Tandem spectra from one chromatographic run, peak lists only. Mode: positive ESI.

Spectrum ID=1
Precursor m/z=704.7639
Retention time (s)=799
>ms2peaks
232.0950; 14
350.1382; 96
351.1647; 17
352.1492; 5
368.1546; 8
477.2666; 24
478.3290; 5
577.2550; 100
578.2438; 28
579.2997; 5

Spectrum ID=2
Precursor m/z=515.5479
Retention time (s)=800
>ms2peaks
347.2650; 6
395.2859; 100
396.3716; 15
427.1751; 5
435.2962; 34
436.3117; 5
481.4616; 5

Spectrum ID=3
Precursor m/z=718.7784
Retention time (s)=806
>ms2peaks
232.1239; 10
246.1076; 8
350.1792; 24
364.1903; 71
365.1733; 11
382.1822; 7
477.2244; 10
491.2731; 17
591.3066; 100
592.3028; 24

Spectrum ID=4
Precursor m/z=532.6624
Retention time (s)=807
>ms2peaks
296.2693; 20
297.3141; 6
514.4731; 100
515.4534; 35
516.4507; 9

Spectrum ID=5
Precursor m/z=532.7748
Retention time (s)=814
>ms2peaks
195.1270; 6
296.3307; 17
411.2963; 6
514.4606; 100
515.4620; 35
516.5037; 9

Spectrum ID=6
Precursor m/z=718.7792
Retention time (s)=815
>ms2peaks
350.1681; 48
364.1445; 69
365.1673; 25
491.2473; 22
591.2549; 100
592.3068; 20
661.4030; 10
699.4571; 12
700.4998; 11
701.3193; 9

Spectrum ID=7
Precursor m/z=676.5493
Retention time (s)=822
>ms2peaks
218.0707; 16
336.1183; 79
337.1558; 23
350.1420; 47
351.1646; 17
449.2270; 12
463.2240; 29
549.2433; 40
563.2919; 100
564.2839; 17

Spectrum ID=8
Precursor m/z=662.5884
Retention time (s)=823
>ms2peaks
218.0619; 10
336.1636; 85
337.1825; 22
354.2072; 9
449.2414; 31
450.2393; 7
543.4259; 9
549.2545; 100
550.2647; 21
551.2533; 8

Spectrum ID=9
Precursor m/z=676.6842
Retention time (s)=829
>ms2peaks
218.0524; 9
336.1180; 95
337.1832; 18
350.1542; 51
351.2050; 12
449.1982; 16
463.2435; 29
549.2488; 45
563.2295; 100
564.2389; 13

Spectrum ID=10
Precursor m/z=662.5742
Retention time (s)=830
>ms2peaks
218.1548; 9
336.1625; 89
337.1768; 21
354.1606; 8
449.2086; 31
450.2698; 7
527.2910; 7
543.3337; 8
549.2733; 100
550.2096; 21

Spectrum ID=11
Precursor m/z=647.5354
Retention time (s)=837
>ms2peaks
527.3757; 100
528.3501; 32
529.3553; 7
567.3256; 11

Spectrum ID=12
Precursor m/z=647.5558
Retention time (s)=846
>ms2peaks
441.2850; 8
527.3669; 100
528.3961; 31
529.3800; 7
567.3563; 14
568.3636; 5
628.3986; 6
645.3539; 4

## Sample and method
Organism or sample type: Fungi
Acquired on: amaZon X
Preparation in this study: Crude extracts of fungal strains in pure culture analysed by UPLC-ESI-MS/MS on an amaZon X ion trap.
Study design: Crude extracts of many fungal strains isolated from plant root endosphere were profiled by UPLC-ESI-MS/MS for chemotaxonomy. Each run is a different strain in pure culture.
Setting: root endosphere isolate
Material: crude extract of pure fungal culture
Method: UPLC-ESI-MS/MS, amaZon X
Dataset: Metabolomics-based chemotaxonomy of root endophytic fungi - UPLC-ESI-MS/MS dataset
